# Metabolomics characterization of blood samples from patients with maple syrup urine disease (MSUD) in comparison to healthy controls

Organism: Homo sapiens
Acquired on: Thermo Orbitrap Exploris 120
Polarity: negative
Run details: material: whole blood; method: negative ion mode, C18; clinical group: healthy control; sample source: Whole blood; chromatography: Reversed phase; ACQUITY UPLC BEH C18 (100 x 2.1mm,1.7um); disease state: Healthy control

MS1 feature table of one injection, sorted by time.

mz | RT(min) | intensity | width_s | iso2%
133.051 | 0.51 | 3.3e5 | 1 | -
277.074 | 0.51 | 1.4e5 | 1 | -
169.012 | 0.52 | 3.9e5 | 1 | -
184.986 | 0.52 | 1.9e5 | 1 | -
280.451 | 0.52 | 6.4e5 | 1 | -
422.970 | 0.52 | 5.8e5 | 1 | -
543.945 | 0.52 | 5.3e5 | 2 | -
191.020 | 0.52 | 4.7e5 | 4 | -
460.926 | 0.52 | 3.8e5 | 1 | -
444.952 | 0.52 | 3.7e5 | 1 | -
406.996 | 0.52 | 2.9e5 | 1 | -
236.065 | 0.52 | 2.6e5 | 1 | -
147.030 | 0.52 | 2.1e5 | 2 | -
226.012 | 0.52 | 1.7e5 | 1 | -
565.927 | 0.52 | 1.4e5 | 1 | -
188.021 | 0.53 | 7.3e5 | 1 | -
203.995 | 0.53 | 5.3e5 | 1 | -
401.130 | 0.53 | 4.6e5 | 1 | -
348.037 | 0.53 | 4.3e5 | 1 | -
168.018 | 0.53 | 3.9e5 | 1 | -
527.970 | 0.53 | 3.5e5 | 2 | -
281.448 | 0.53 | 2.8e5 | 1 | -
133.014 | 0.53 | 2.1e5 | 2 | -
185.043 | 0.53 | 1.8e5 | 2 | -
310.126 | 0.53 | 1.4e5 | 2 | -
117.019 | 0.53 | 9.6e4 | 4 | -
659.885 | 0.53 | 9.4e4 | 1 | -
212.033 | 0.53 | 6.8e5 | 1 | -
163.061 | 0.53 | 6.6e5 | 1 | -
196.059 | 0.53 | 6.4e5 | 1 | -
129.019 | 0.53 | 6.1e5 | 2 | -
587.979 | 0.53 | 5.5e5 | 1 | -
563.183 | 0.53 | 5.0e5 | 1 | -
228.081 | 0.53 | 4.9e5 | 1 | -
125.018 | 0.53 | 4.6e5 | 1 | -
150.023 | 0.53 | 4.3e5 | 1 | -
185.022 | 0.53 | 4.3e5 | 2 | -
136.892 | 0.53 | 4.1e5 | 1 | -
261.020 | 0.53 | 3.7e5 | 1 | -
386.017 | 0.53 | 3.5e5 | 1 | -
442.009 | 0.53 | 3.4e5 | 1 | -
293.486 | 0.53 | 3.1e5 | 1 | -
625.935 | 0.53 | 3.0e5 | 1 | -
260.072 | 0.53 | 3.0e5 | 1 | -
503.162 | 0.53 | 3.0e5 | 1 | -
198.050 | 0.53 | 2.6e5 | 1 | -
475.924 | 0.53 | 2.5e5 | 1 | -
277.051 | 0.53 | 2.3e5 | 2 | -
172.015 | 0.53 | 2.2e5 | 2 | -
264.474 | 0.53 | 2.1e5 | 1 | -
221.067 | 0.53 | 2.1e5 | 3 | -
477.921 | 0.53 | 2.0e5 | 2 | -
609.961 | 0.53 | 1.8e5 | 2 | -
205.992 | 0.53 | 1.7e5 | 2 | -
187.989 | 0.53 | 1.6e5 | 1 | -
144.067 | 0.53 | 1.3e5 | 2 | -
80.002 | 0.53 | 7.9e4 | 3 | -
130.051 | 0.54 | 6.2e5 | 1 | -
299.002 | 0.54 | 5.7e5 | 2 | -
499.955 | 0.54 | 4.2e5 | 1 | -
173.093 | 0.54 | 4.1e5 | 1 | -
99.009 | 0.54 | 4.0e5 | 4 | -
419.988 | 0.54 | 3.6e5 | 1 | -
545.981 | 0.54 | 3.6e5 | 1 | -
281.055 | 0.54 | 3.5e5 | 1 | -
209.067 | 0.54 | 3.0e5 | 1 | -
428.059 | 0.54 | 3.0e5 | 1 | -
483.980 | 0.54 | 2.6e5 | 1 | -
521.937 | 0.54 | 2.6e5 | 1 | -
159.939 | 0.54 | 2.6e5 | 4 | -
181.037 | 0.54 | 2.4e5 | 1 | -
183.007 | 0.54 | 2.3e5 | 2 | -
235.974 | 0.54 | 2.3e5 | 2 | -
537.911 | 0.54 | 2.0e5 | 1 | -
197.022 | 0.54 | 1.9e5 | 2 | -
274.958 | 0.54 | 1.7e5 | 3 | -
258.984 | 0.54 | 1.5e5 | 2 | -
264.058 | 0.54 | 1.5e5 | 1 | -
222.098 | 0.54 | 1.4e5 | 1 | -
117.929 | 0.54 | 1.3e5 | 2 | -
134.047 | 0.54 | 1.2e5 | 4 | -
243.062 | 0.54 | 6.8e5 | 2 | -
217.003 | 0.54 | 4.3e5 | 6 | -
184.098 | 0.54 | 3.0e5 | 2 | -
220.083 | 0.54 | 2.2e5 | 5 | -
294.120 | 0.54 | 2.1e5 | 3 | -
112.988 | 0.54 | 1.7e5 | 4 | -
152.937 | 0.54 | 1.5e5 | 4 | -
154.934 | 0.54 | 1.2e5 | 1 | -
253.093 | 0.55 | 4.8e5 | 2 | -
443.916 | 0.55 | 2.1e5 | 6 | -
324.130 | 0.55 | 2.0e5 | 1 | -
298.911 | 0.55 | 1.6e5 | 4 | -
478.983 | 0.55 | 1.1e5 | 4 | -
279.039 | 0.55 | 5.7e5 | 2 | -
174.030 | 0.55 | 4.6e5 | 2 | -
278.044 | 0.55 | 4.4e5 | 2 | -
205.035 | 0.55 | 4.2e5 | 2 | -
322.955 | 0.55 | 3.6e5 | 6 | -
190.004 | 0.55 | 3.3e5 | 2 | -
